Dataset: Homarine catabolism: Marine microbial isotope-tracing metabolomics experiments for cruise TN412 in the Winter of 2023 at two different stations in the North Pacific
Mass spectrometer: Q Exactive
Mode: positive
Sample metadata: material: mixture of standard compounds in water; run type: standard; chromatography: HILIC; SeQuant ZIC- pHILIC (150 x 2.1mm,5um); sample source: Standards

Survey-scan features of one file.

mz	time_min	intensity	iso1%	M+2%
139.123	3.77	3.0e4	-	-
65.027	3.77	2.7e4	-	-
216.096	3.78	4.5e4	-	-
252.109	3.80	1.2e5	-	-
130.086	3.80	4.3e4	-	-
399.109	3.80	4.3e4	-	-
474.201	3.80	4.2e4	-	-
150.027	3.81	3.1e4	-	-
112.421	3.83	4.4e4	-	-
91.051	3.83	4.2e4	-	-
141.114	3.83	3.2e4	-	-
141.102	3.83	2.7e4	-	-
100.040	3.83	2.6e4	-	-
112.051	3.84	5.2e4	-	-
109.102	3.84	3.2e4	-	-
219.048	3.84	3.2e4	-	-
318.028	3.84	2.8e4	-	-
228.123	3.84	2.8e4	-	-
122.097	3.84	2.7e4	-	-
104.107	3.86	3.3e4	-	-
199.181	3.86	3.3e4	-	-
157.097	3.86	3.1e4	-	-
160.097	3.87	3.6e4	-	-
129.066	3.87	3.4e4	-	-
212.028	3.87	2.7e4	-	-
190.071	3.89	2.0e5	-	-
136.062	3.89	7.0e4	-	-
112.421	3.89	5.1e4	-	-
190.045	3.90	1.2e5	-	-
158.045	3.90	4.0e4	-	-
230.038	3.90	4.0e4	-	-
149.082	3.90	3.5e4	-	-
84.045	3.90	3.4e4	-	-
102.128	3.90	3.0e4	-	-
72.045	3.90	2.8e4	-	-
64.017	3.92	5.3e4	-	-
107.967	3.92	3.6e4	-	-
212.053	3.92	2.8e4	-	-
392.288	3.97	5.1e4	-	-
158.081	3.98	2.6e4	-	-
228.232	4.01	4.9e4	-	-
114.128	4.01	3.3e4	-	-
340.268	4.01	3.0e4	-	-
140.082	4.03	1.8e5	-	-
137.082	4.03	1.7e5	-	-
151.098	4.03	1.2e5	-	-
136.087	4.03	1.2e5	-	-
126.066	4.03	9.9e4	-	-
102.067	4.03	8.8e4	-	-
117.066	4.03	8.0e4	-	-
163.098	4.03	7.5e4	-	-
149.082	4.03	6.9e4	-	-
164.093	4.03	6.7e4	-	-
154.098	4.03	6.5e4	-	-
114.067	4.03	5.8e4	-	-
138.103	4.03	4.7e4	-	-
167.093	4.03	4.5e4	-	-
100.051	4.03	3.9e4	-	-
153.077	4.03	3.8e4	-	-
148.087	4.03	3.7e4	-	-
195.088	4.03	3.5e4	-	-
144.077	4.03	3.3e4	-	-
285.201	4.03	3.2e4	-	-
151.086	4.03	2.8e4	-	-
71.061	4.03	2.7e4	-	-
96.081	4.06	9.1e4	-	-
130.086	4.06	3.2e4	-	-
106.053	4.07	3.2e4	-	-
178.981	4.09	3.8e4	-	-
118.123	4.10	2.9e4	-	-
353.267	4.10	2.8e4	-	-
156.999	4.12	2.2e5	-	-
113.035	4.12	8.4e4	-	-
110.097	4.12	7.4e4	-	-
335.979	4.12	5.1e4	-	-
405.200	4.12	5.1e4	-	-
112.025	4.12	3.2e4	-	-
169.123	4.12	3.0e4	-	-
381.298	4.12	2.9e4	-	-
125.090	4.12	2.8e4	-	-
334.311	4.12	2.4e4	-	-
103.087	4.13	1.6e5	-	-
168.069	4.13	6.3e4	-	-
126.103	4.13	5.7e4	-	-
99.092	4.13	3.8e4	-	-
216.067	4.13	2.8e4	-	-
112.421	4.15	5.3e4	-	-
112.050	4.15	4.8e4	-	-
114.113	4.15	2.5e4	-	-
96.081	4.16	7.8e4	-	-
250.051	4.16	5.3e4	-	-
294.952	4.18	2.2e5	-	-
316.189	4.18	6.2e4	-	-
139.123	4.23	2.6e4	-	-
167.093	4.24	3.6e4	-	-
219.048	4.24	2.5e4	-	-
203.103	4.26	5.7e4	-	-
112.051	4.26	5.6e4	-	-
172.061	4.26	3.4e4	-	-
245.113	4.27	6.0e4	-	-
335.158	4.27	3.5e4	-	-
112.421	4.29	4.8e4	-	-
157.097	4.29	3.1e4	-	-
108.081	4.29	2.9e4	-	-
506.040	4.29	2.8e4	-	-
354.099	4.30	3.5e4	-	-
213.094	4.30	3.3e4	-	-
242.223	4.30	2.7e4	-	-
160.023	4.30	2.6e4	-	-
256.059	4.32	4.7e4	-	-
316.285	4.32	2.7e4	-	-
109.102	4.33	3.5e4	-	-
158.154	4.35	3.6e4	-	-
355.368	4.35	2.7e4	-	-
99.092	4.35	2.5e4	-	-
102.092	4.38	2.4e5	-	-
171.138	4.38	3.7e4	-	-
150.027	4.38	3.3e4	-	-
141.102	4.38	3.1e4	-	-
227.185	4.39	2.6e4	-	-
170.129	4.39	2.5e4	-	-
112.062	4.41	2.6e4	-	-
220.133	4.42	8.3e4	-	-
112.421	4.42	5.1e4	-	-
285.098	4.42	3.2e4	-	-
424.264	4.45	2.8e4	-	-
100.051	4.48	3.2e4	-	-
399.109	4.50	3.6e4	-	-
112.076	4.50	2.5e4	-	-
292.014	4.52	1.3e5	-	-
281.150	4.52	5.2e4	-	-
398.087	4.52	2.7e4	-	-
180.102	4.52	2.7e4	-	-
533.326	4.52	2.4e4	-	-
166.050	4.52	2.4e4	-	-
400.916	4.53	3.8e4	-	-
278.203	4.53	2.4e4	-	-
215.164	4.53	2.4e4	-	-
73.066	4.56	4.3e4	-	-
112.421	4.61	3.5e4	-	-
186.944	4.61	3.5e4	-	-
62.061	4.62	1.8e5	-	-
680.480	4.62	2.7e4	-	-
186.185	4.62	2.5e4	-	-
172.061	4.64	3.7e4	-	-
360.324	4.64	2.7e4	-	-
164.136	4.64	2.5e4	-	-
278.202	4.64	2.5e4	-	-
85.077	4.65	2.3e5	-	-
141.114	4.65	3.3e4	-	-
282.030	4.65	2.8e4	-	-
152.071	4.67	3.4e4	-	-
262.144	4.67	2.6e4	-	-
151.087	4.67	2.5e4	-	-
112.421	4.68	4.5e4	-	-
171.138	4.68	3.3e4	-	-
310.311	4.70	4.2e4	-	-
117.102	4.70	3.6e4	-	-
112.051	4.71	5.3e4	-	-
89.060	4.71	2.5e4	-	-
112.421	4.73	4.5e4	-	-
279.159	4.73	4.2e4	-	-
159.031	4.73	4.1e4	-	-
219.048	4.73	3.2e4	-	-
158.081	4.73	2.7e4	-	-
335.158	4.73	2.6e4	-	-
285.200	4.73	2.5e4	-	-
77.039	4.74	4.2e4	-	-
100.040	4.74	3.3e4	-	-
366.373	4.74	3.1e4	-	-
228.123	4.74	3.1e4	-	-
124.042	4.74	3.0e4	-	-
230.140	4.74	2.4e4	-	-
148.087	4.76	3.0e4	-	-
144.077	4.76	2.7e4	-	-
119.082	4.78	1.5e5	-	-
126.103	4.78	1.5e5	-	-
178.123	4.78	6.8e4	-	-
115.087	4.78	5.6e4	-	-
99.092	4.78	4.7e4	-	-
420.146	4.78	4.4e4	-	-
213.094	4.78	2.6e4	-	-
130.086	4.79	3.8e4	-	-
98.061	4.79	3.6e4	-	-
319.055	4.79	3.2e4	-	-
139.087	4.79	2.6e4	-	-
154.026	4.81	3.2e4	-	-
355.368	4.81	2.8e4	-	-
94.046	4.82	8.9e4	-	-
122.097	4.82	2.5e4	-	-
137.082	4.85	1.7e5	-	-
151.098	4.85	1.2e5	-	-
136.087	4.85	9.5e4	-	-
152.082	4.85	7.9e4	-	-
149.082	4.85	7.2e4	-	-
123.067	4.85	6.9e4	-	-
179.093	4.85	6.0e4	-	-
163.098	4.85	5.5e4	-	-
96.056	4.85	5.4e4	-	-
164.093	4.85	5.1e4	-	-
